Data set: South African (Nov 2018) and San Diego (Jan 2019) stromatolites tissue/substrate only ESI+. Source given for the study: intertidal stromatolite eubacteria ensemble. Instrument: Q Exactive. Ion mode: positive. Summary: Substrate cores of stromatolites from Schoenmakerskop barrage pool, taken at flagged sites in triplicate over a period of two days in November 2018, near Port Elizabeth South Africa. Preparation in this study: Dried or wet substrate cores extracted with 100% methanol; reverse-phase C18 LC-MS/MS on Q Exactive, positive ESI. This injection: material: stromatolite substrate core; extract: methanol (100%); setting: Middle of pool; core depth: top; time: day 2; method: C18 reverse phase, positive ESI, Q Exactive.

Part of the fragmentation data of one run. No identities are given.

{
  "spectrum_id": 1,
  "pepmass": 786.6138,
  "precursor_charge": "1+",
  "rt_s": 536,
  "data": [[184.0732, 100.0], [699.5533, 29.4], [786.6243, 23.8], [86.0965, 11.3], [712.5828, 5.9], [124.9999, 4.2], [113.0599, 3.5]]
}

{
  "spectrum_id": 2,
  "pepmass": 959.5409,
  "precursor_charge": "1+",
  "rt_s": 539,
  "data": [[639.2299, 100.0], [607.2039, 58.3], [589.1929, 36.4], [681.2413, 22.3], [621.2234, 18.4], [444.2119, 17.7], [563.2129, 13.4], [649.2383, 11.9], [576.2064, 9.6], [575.2078, 7.8], [579.2104, 7.6], [648.2378, 7.0], [507.2231, 6.6], [443.2036, 4.3]]
}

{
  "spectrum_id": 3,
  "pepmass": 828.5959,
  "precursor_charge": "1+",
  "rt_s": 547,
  "data": [[741.5275, 100.0], [347.2194, 35.0], [828.6008, 12.3], [587.4297, 7.5], [459.2720, 4.6], [769.5234, 3.9], [85.0284, 3.5], [685.4997, 3.3], [725.5330, 3.3], [113.0599, 3.3]]
}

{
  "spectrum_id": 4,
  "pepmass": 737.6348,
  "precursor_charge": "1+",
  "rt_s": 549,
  "data": [[737.6328, 100.0], [380.3151, 36.2], [236.1496, 23.0], [116.0709, 12.6], [719.6287, 11.9], [237.1537, 5.4], [624.6646, 5.0], [499.3830, 4.7], [567.5054, 4.6], [227.8512, 4.4], [84.0925, 3.9], [240.7371, 3.9]]
}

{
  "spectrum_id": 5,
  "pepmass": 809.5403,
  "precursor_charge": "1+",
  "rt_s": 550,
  "data": [[809.5479, 100.0], [791.6161, 29.2], [680.5002, 19.8], [184.0733, 15.2], [236.1498, 14.6], [237.1524, 10.3], [387.8755, 6.5], [584.0278, 6.5], [620.9675, 6.5], [246.0153, 6.2], [122.0099, 6.0], [326.2825, 5.5]]
}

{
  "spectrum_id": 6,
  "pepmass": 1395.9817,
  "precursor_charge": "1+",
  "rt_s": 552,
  "data": [[539.2418, 100.0], [540.2446, 66.2], [894.5576, 27.7], [893.5547, 14.1], [615.2539, 4.9], [616.2648, 3.9], [510.2032, 3.3]]
}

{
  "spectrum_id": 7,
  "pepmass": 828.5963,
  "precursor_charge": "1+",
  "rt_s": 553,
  "data": [[741.5280, 100.0], [347.2199, 28.3], [828.5974, 16.6], [459.2727, 9.0], [587.4257, 6.8], [769.5226, 4.4], [113.0599, 4.3], [725.5331, 4.2], [395.3163, 3.1]]
}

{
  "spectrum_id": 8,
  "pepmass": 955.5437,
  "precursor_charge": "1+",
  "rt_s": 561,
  "data": [[555.1879, 100.0], [627.2094, 80.8], [513.1770, 56.9], [645.2195, 48.4], [572.1912, 43.1], [523.1586, 40.1], [677.2441, 10.6], [551.1970, 6.6], [609.1987, 6.1], [573.1987, 5.6], [595.1827, 3.5], [567.1863, 3.4]]
}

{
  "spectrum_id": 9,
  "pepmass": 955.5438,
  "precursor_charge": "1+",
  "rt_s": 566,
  "data": [[627.2083, 100.0], [555.1876, 92.9], [572.1913, 83.0], [513.1768, 76.1], [645.2172, 69.7], [523.1560, 40.3], [677.2457, 30.6], [609.1988, 14.5], [551.1941, 13.1], [573.1998, 6.7], [550.1814, 5.7], [567.1916, 5.6], [643.2613, 5.3], [453.9709, 5.0]]
}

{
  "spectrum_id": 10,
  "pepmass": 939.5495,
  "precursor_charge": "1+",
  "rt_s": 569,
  "data": [[556.1956, 100.0], [629.2245, 74.6], [497.1821, 17.6], [569.2025, 10.4], [556.2824, 5.0], [524.1675, 4.6], [574.2095, 4.1]]
}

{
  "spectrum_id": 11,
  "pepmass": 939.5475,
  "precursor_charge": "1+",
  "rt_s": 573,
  "data": [[556.1956, 100.0], [629.2247, 73.6], [497.1824, 17.3], [569.2045, 7.9], [524.1685, 3.5]]
}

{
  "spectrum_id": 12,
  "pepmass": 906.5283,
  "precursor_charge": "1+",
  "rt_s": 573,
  "data": [[628.2409, 100.0], [311.2580, 42.0], [547.4712, 14.0], [495.1893, 9.3], [81.0700, 3.4], [97.1011, 3.1]]
}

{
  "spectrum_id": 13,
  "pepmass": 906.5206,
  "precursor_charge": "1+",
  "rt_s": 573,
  "data": [[628.2407, 100.0], [311.2581, 45.0], [547.4726, 16.3], [495.1917, 11.4], [83.0858, 4.0], [237.2220, 3.7], [95.0858, 3.7], [496.1968, 3.4], [121.1012, 3.1]]
}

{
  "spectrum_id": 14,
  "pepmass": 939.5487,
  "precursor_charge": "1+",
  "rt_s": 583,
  "data": [[556.1957, 100.0], [629.2249, 67.0], [497.1824, 14.5], [569.2059, 5.4], [661.2512, 4.4]]
}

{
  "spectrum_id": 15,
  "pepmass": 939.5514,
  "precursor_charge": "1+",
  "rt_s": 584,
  "data": [[556.1953, 100.0], [629.2244, 64.5], [497.1822, 14.6], [661.2468, 5.9], [569.2036, 4.3]]
}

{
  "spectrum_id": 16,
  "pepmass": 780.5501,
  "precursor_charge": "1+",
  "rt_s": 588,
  "data": [[780.5482, 100.0], [590.5116, 41.6], [252.1441, 15.6], [516.3916, 12.6], [118.0858, 5.7], [184.0720, 4.9], [498.3777, 4.4], [632.5182, 4.1], [236.1487, 3.7], [589.8811, 2.8], [629.5695, 2.8], [98.0135, 2.2]]
}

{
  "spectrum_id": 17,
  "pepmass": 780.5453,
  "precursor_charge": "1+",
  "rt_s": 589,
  "data": [[780.5436, 100.0], [590.5102, 46.0], [252.1439, 36.3], [516.3900, 15.0], [498.3798, 13.9], [118.0861, 12.1], [236.1498, 7.1], [588.6969, 6.3], [632.0478, 5.9]]
}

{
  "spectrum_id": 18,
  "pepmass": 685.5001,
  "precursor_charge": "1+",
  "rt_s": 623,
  "data": [[685.5007, 100.0], [347.2200, 37.9], [403.2441, 11.1], [656.9938, 4.1], [377.0411, 3.8], [270.0930, 3.5], [105.0059, 3.2]]
}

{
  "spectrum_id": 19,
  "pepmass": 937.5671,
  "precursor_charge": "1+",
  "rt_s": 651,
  "data": [[617.2601, 100.0], [895.5532, 16.0], [557.2382, 13.8], [529.2461, 13.6], [585.2335, 11.1], [589.2650, 8.1], [544.2307, 6.1], [298.1665, 5.6], [297.1603, 3.9]]
}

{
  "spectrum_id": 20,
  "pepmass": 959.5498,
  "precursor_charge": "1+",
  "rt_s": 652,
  "data": [[545.2155, 100.0], [649.2261, 61.0], [959.5492, 31.5], [681.2504, 28.6], [605.2376, 17.9], [563.2281, 13.6], [599.2469, 12.4], [567.2220, 9.6], [502.2005, 9.3], [523.2346, 8.6], [589.2064, 7.0], [527.2044, 5.2], [530.1933, 5.0], [517.2184, 3.9]]
}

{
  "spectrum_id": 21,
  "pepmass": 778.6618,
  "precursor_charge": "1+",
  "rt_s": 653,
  "data": [[778.6619, 100.0], [236.1491, 90.2], [514.4087, 35.7], [500.3932, 25.2], [482.3856, 13.5], [496.4026, 12.7], [144.1025, 12.5], [162.1128, 4.3], [420.9620, 3.2], [746.0576, 3.2], [430.4426, 3.0], [188.9159, 3.0]]
}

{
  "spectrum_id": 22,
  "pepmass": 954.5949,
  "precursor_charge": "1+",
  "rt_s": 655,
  "data": [[617.2603, 100.0], [895.5572, 17.9], [529.2487, 12.0], [557.2355, 10.4], [544.2307, 8.5], [589.2650, 5.6], [602.2380, 4.4], [585.2338, 4.2], [297.1601, 3.3]]
}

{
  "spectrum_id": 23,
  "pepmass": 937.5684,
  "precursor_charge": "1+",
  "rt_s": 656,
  "data": [[617.2603, 100.0], [529.2460, 17.6], [895.5561, 12.9], [557.2389, 10.1], [544.2322, 8.3], [585.2355, 8.1], [297.1584, 6.8], [589.2692, 6.6], [602.2377, 4.2], [298.1681, 4.2], [601.2304, 3.3]]
}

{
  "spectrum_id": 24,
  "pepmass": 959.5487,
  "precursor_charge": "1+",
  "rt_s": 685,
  "data": [[621.2315, 100.0], [545.2154, 41.3], [649.2316, 34.1], [577.2430, 19.0], [927.5234, 18.5], [709.4448, 8.3], [476.2038, 7.2], [506.4852, 7.1], [204.1554, 6.4], [94.0098, 5.3]]
}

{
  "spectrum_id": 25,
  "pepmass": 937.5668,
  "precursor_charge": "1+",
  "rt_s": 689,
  "data": [[492.2128, 100.0], [627.2450, 86.5], [404.1966, 78.9], [659.2708, 56.1], [599.2487, 34.8], [523.2335, 32.9], [253.1331, 27.7], [432.1920, 13.4], [400.1649, 12.2], [460.1859, 9.9], [389.1743, 8.6], [609.2325, 8.4], [507.2050, 8.3], [627.3389, 7.7]]
}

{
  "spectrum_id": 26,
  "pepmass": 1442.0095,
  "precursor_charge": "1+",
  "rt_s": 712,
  "data": [[779.5635, 100.0], [497.3074, 19.7], [523.3229, 11.0], [97.0285, 3.5]]
}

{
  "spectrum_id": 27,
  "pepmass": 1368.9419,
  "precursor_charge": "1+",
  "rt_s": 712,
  "data": [[495.2653, 100.0], [663.4534, 81.6], [551.3281, 56.5], [607.3924, 56.5], [439.2027, 42.7], [383.1407, 15.3], [1128.6210, 6.4], [696.1390, 5.5], [910.3427, 5.4], [268.0250, 5.3], [421.3930, 4.8], [78.0189, 4.8], [147.9247, 4.4], [495.2018, 4.2]]
}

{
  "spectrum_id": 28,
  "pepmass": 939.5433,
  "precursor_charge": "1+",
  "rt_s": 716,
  "data": [[574.2411, 100.0], [661.2507, 28.8], [542.2118, 28.5], [660.2396, 21.2], [573.2324, 18.5], [524.2020, 17.3], [469.1867, 16.6], [601.2272, 12.2], [523.2015, 11.8], [541.2111, 10.7], [602.2302, 9.9], [501.2127, 8.7], [845.0746, 6.8], [810.3088, 6.6]]
}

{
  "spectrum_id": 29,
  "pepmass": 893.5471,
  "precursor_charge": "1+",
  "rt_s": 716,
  "data": [[539.2418, 100.0], [615.2404, 36.4], [482.1906, 18.4], [614.2364, 17.2], [481.1883, 14.2], [555.2225, 9.8], [893.5583, 7.0], [395.0937, 3.9], [702.0984, 3.4], [95.0850, 3.3]]
}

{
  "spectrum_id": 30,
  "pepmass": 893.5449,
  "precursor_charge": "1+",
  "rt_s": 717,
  "data": [[539.2416, 100.0], [615.2408, 51.5], [482.1906, 22.4], [614.2385, 22.1], [481.1866, 14.5], [555.2231, 11.4], [893.5501, 4.5], [510.2051, 4.4], [583.2149, 3.7], [538.2305, 3.3]]
}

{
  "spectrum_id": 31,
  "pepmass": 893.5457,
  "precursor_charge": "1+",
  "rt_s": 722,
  "data": [[539.2416, 100.0], [615.2404, 45.4], [482.1896, 19.5], [614.2372, 17.3], [481.1875, 10.2], [893.5526, 6.4], [555.2209, 5.8], [510.2024, 3.8]]
}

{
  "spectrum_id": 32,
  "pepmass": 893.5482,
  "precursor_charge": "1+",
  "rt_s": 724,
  "data": [[539.2416, 100.0], [615.2410, 35.1], [614.2386, 13.3], [482.1890, 12.7], [893.5576, 8.4], [481.1877, 7.0], [510.2005, 3.9]]
}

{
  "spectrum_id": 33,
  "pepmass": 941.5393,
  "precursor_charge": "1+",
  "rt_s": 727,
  "data": [[527.2051, 100.0], [581.2387, 28.7], [559.2311, 18.4], [881.5169, 13.4], [631.2151, 10.9], [941.5362, 9.7], [663.2415, 6.7], [859.5353, 6.6], [499.2117, 5.1], [603.2189, 4.3]]
}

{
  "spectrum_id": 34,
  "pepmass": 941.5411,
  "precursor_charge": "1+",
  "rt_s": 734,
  "data": [[527.2062, 100.0], [941.5374, 49.3], [581.2387, 48.6], [559.2308, 31.4], [603.2318, 31.2], [604.2339, 21.9], [881.5132, 17.9], [631.2252, 13.5], [663.2420, 10.8], [558.1926, 8.6], [530.1936, 7.7], [499.2126, 6.3], [528.2149, 6.3], [602.2281, 5.4]]
}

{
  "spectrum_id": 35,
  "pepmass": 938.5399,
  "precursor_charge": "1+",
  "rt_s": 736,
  "data": [[601.2295, 100.0], [525.2136, 35.0], [555.1862, 18.8], [513.1756, 14.6], [660.2421, 5.2], [628.2130, 5.1], [527.1902, 5.0], [879.5275, 4.6], [469.1891, 4.5], [586.2009, 3.7]]
}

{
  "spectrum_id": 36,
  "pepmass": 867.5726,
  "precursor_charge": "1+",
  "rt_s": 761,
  "data": [[595.3301, 100.0], [867.5758, 54.6], [594.3160, 18.7], [535.2618, 12.0], [534.2586, 10.6], [551.2615, 10.3], [567.3327, 10.2], [593.2703, 6.7], [507.2764, 6.3], [112.8708, 5.2], [703.8476, 5.1], [330.9447, 4.8], [78.9391, 3.9]]
}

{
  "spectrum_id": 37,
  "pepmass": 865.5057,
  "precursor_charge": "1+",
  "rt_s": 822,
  "data": [[865.5074, 100.0], [583.2512, 33.7], [609.2673, 20.6], [329.0270, 17.5], [270.9852, 14.3], [286.9810, 5.6], [501.1028, 4.7], [327.2303, 4.3], [550.6194, 4.3], [82.9473, 3.8]]
}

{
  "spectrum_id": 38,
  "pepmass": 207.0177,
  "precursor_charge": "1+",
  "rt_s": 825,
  "data": [[115.9641, 100.0], [133.9746, 22.0], [184.0015, 11.3], [165.9910, 9.1], [116.9719, 5.9], [156.9907, 4.2], [165.1135, 3.3]]
}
